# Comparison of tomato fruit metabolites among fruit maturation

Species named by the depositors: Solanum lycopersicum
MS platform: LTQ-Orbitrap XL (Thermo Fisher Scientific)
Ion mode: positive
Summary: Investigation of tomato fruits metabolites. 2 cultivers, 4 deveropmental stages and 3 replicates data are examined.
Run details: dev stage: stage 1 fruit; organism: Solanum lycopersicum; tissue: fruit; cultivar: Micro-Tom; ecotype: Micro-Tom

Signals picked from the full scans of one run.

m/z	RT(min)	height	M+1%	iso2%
380.228	14.53	3.0e4	-	-
359.149	14.56	5.1e4	-	-
339.107	14.56	3.1e4	-	-
476.306	14.59	8.8e4	24	-
364.197	14.59	8.2e4	22	-
556.239	14.59	7.8e4	25	-
404.228	14.59	5.5e4	-	-
374.217	14.59	3.1e4	-	-
378.024	14.59	3.0e4	-	-
818.914	14.62	1.5e5	-	-
490.228	14.62	1.4e5	31	-
629.257	14.62	9.7e4	31	-
473.202	14.62	8.8e4	-	-
390.139	14.62	8.8e4	-	-
430.255	14.62	5.9e4	-	-
225.148	14.62	5.5e4	-	-
189.127	14.62	5.3e4	-	-
702.297	14.62	4.7e4	38	-
455.191	14.62	4.5e4	-	-
264.181	14.62	3.7e4	-	-
179.183	14.65	6.7e4	-	-
195.085	14.65	5.0e4	-	-
238.071	14.65	4.7e4	-	-
170.081	14.65	4.3e4	-	-
247.154	14.65	3.7e4	-	-
170.670	14.65	3.5e4	-	-
162.076	14.65	3.4e4	-	-
344.137	14.65	3.4e4	-	-
204.087	14.68	2.2e5	-	-
248.113	14.68	9.4e4	-	-
161.044	14.68	8.1e4	-	-
385.092	14.68	7.6e4	-	-
280.995	14.68	5.7e4	-	-
414.045	14.68	5.6e4	-	-
643.272	14.68	5.6e4	-	-
104.071	14.68	5.6e4	-	-
223.118	14.68	5.5e4	-	-
130.526	14.68	5.3e4	-	-
125.023	14.68	4.9e4	-	-
279.988	14.68	4.9e4	-	-
540.612	14.68	4.1e4	-	-
182.081	14.68	3.7e4	-	-
188.092	14.68	3.4e4	-	-
160.097	14.68	3.3e4	-	-
479.202	14.70	1.0e5	-	-
864.483	14.70	6.9e4	42	-
473.213	14.70	5.0e4	-	-
302.233	14.73	5.4e4	-	-
480.169	14.73	3.8e4	-	-
376.045	14.76	4.6e4	-	-
700.281	14.80	9.3e4	37	-
404.264	14.80	4.3e4	-	-
374.254	14.80	3.2e4	-	-
352.233	14.83	5.6e4	-	-
464.166	14.83	3.5e4	-	-
354.176	14.86	9.2e4	-	-
199.181	14.89	7.7e4	-	-
260.186	14.89	3.2e4	-	-
195.088	14.92	2.8e5	-	-
482.260	14.92	1.4e5	29	-
135.117	14.92	4.6e4	-	-
447.222	14.95	9.5e4	-	-
465.233	14.95	8.4e4	-	-
334.186	14.95	4.6e4	-	-
327.499	14.95	3.5e4	-	-
380.042	14.95	3.1e4	-	-
510.218	14.98	6.7e4	-	-
180.087	15.01	2.9e5	7	-
381.035	15.01	1.3e5	-	-
235.175	15.01	5.8e4	-	-
657.252	15.01	4.8e4	-	-
146.081	15.01	4.8e4	-	-
231.106	15.01	4.5e4	-	-
493.191	15.01	4.1e4	-	-
378.026	15.01	3.8e4	-	-
188.092	15.01	3.7e4	-	-
327.504	15.01	3.5e4	-	-
130.050	15.04	2.8e5	-	-
385.092	15.04	7.4e4	-	-
161.044	15.04	7.2e4	-	-
414.045	15.04	5.4e4	-	-
200.044	15.04	3.4e4	-	-
160.097	15.04	3.0e4	-	-
198.097	15.07	2.9e5	-	-
204.087	15.07	2.1e5	-	-
248.113	15.07	1.1e5	-	-
199.180	15.07	7.6e4	-	-
104.071	15.07	6.3e4	-	-
195.085	15.07	5.9e4	-	-
223.118	15.07	5.4e4	-	-
325.113	15.07	5.0e4	-	-
462.176	15.07	4.8e4	-	-
216.123	15.07	4.5e4	-	-
811.418	15.10	1.8e5	12	-
294.133	15.10	3.8e4	-	-
482.184	15.10	3.7e4	-	-
700.281	15.12	8.7e4	37	-
446.238	15.12	4.4e4	-	-
177.055	15.12	4.0e4	-	-
369.118	15.15	7.4e4	-	-
465.281	15.15	5.9e4	-	-
249.148	15.15	4.6e4	-	-
432.190	15.15	3.1e4	-	-
327.508	15.15	3.0e4	-	-
235.177	15.19	7.1e4	-	-
235.184	15.19	6.2e4	-	-
199.184	15.19	4.5e4	-	-
415.159	15.19	3.8e4	-	-
239.164	15.19	3.1e4	-	-
207.138	15.22	1.7e5	18	-
437.181	15.22	1.1e5	19	-
518.259	15.22	8.3e4	23	-
527.121	15.22	8.2e4	-	-
495.183	15.22	6.5e4	24	-
249.060	15.22	5.8e4	-	-
962.423	15.22	5.6e4	-	-
419.170	15.22	4.9e4	-	-
526.113	15.22	4.7e4	-	-
401.217	15.22	4.2e4	-	-
511.149	15.22	3.8e4	-	-
147.117	15.22	3.4e4	-	-
256.078	15.22	3.1e4	-	-
145.101	15.22	3.1e4	-	-
905.256	15.25	5.5e4	51	-
235.170	15.25	3.5e4	-	-
327.501	15.25	3.3e4	-	-
494.148	15.25	3.2e4	-	-
430.255	15.28	2.5e5	19	-
199.096	15.31	2.0e5	13	-
414.233	15.31	5.9e4	-	-
163.075	15.31	5.4e4	-	-
641.270	15.31	5.4e4	-	-
343.139	15.31	4.4e4	-	-
327.496	15.31	3.9e4	-	-
214.180	15.34	9.6e4	-	-
181.086	15.34	7.6e4	-	-
459.216	15.34	5.2e4	-	-
325.113	15.34	5.1e4	-	-
199.185	15.34	5.0e4	-	-
526.192	15.34	3.3e4	-	-
198.097	15.37	3.1e5	12	9
180.087	15.37	3.0e5	-	-
237.087	15.37	1.3e5	-	-
304.248	15.37	1.2e5	14	-
104.071	15.37	7.4e4	-	-
195.085	15.37	6.1e4	-	-
200.044	15.37	4.5e4	-	-
320.207	15.37	4.3e4	-	-
184.097	15.37	3.2e4	-	-
150.020	15.40	5.4e4	-	-
216.123	15.40	3.8e4	-	-
192.066	15.40	3.2e4	-	-
165.091	15.40	3.0e4	-	-
212.164	15.42	9.3e4	-	-
385.092	15.42	7.2e4	-	-
414.045	15.42	6.1e4	-	-
308.124	15.42	3.9e4	-	-
125.023	15.42	3.8e4	-	-
295.092	15.42	3.6e4	-	-
204.087	15.45	2.0e5	9	-
238.071	15.45	5.3e4	-	-
273.087	15.45	5.2e4	-	-
223.118	15.45	4.9e4	-	-
248.113	15.48	9.8e4	-	-
144.066	15.48	5.1e4	-	-
146.081	15.48	4.9e4	-	-
286.015	15.48	3.1e4	-	-
630.277	15.50	7.6e4	-	-
627.155	15.50	7.4e4	-	-
448.747	15.53	9.9e4	41	-
482.260	15.53	3.8e4	-	-
730.292	15.56	1.0e5	42	-
760.302	15.56	5.7e4	-	-
550.177	15.56	3.2e4	-	-
163.133	15.59	1.4e5	11	-
455.191	15.59	8.3e4	-	-
207.138	15.59	8.1e4	-	-
334.222	15.59	5.3e4	-	-
577.813	15.59	3.0e4	-	-
320.185	15.66	9.5e4	-	-
414.233	15.66	6.8e4	-	-
422.202	15.66	4.7e4	-	-
338.196	15.66	4.6e4	-	-
235.175	15.66	4.2e4	-	-
235.186	15.66	3.8e4	-	-
500.249	15.66	3.4e4	-	-
364.196	15.69	7.4e4	-	-
520.333	15.69	6.7e4	26	-
418.243	15.69	3.5e4	-	-
195.085	15.71	5.1e4	-	-
199.187	15.71	4.2e4	-	-
167.107	15.71	3.5e4	-	-
200.044	15.71	3.5e4	-	-
273.133	15.71	3.2e4	-	-
329.159	15.71	3.0e4	-	-
533.259	15.74	1.0e5	28	-
385.092	15.74	6.9e4	-	-
466.192	15.74	5.5e4	-	-
449.165	15.74	5.3e4	-	-
223.118	15.74	4.5e4	-	-
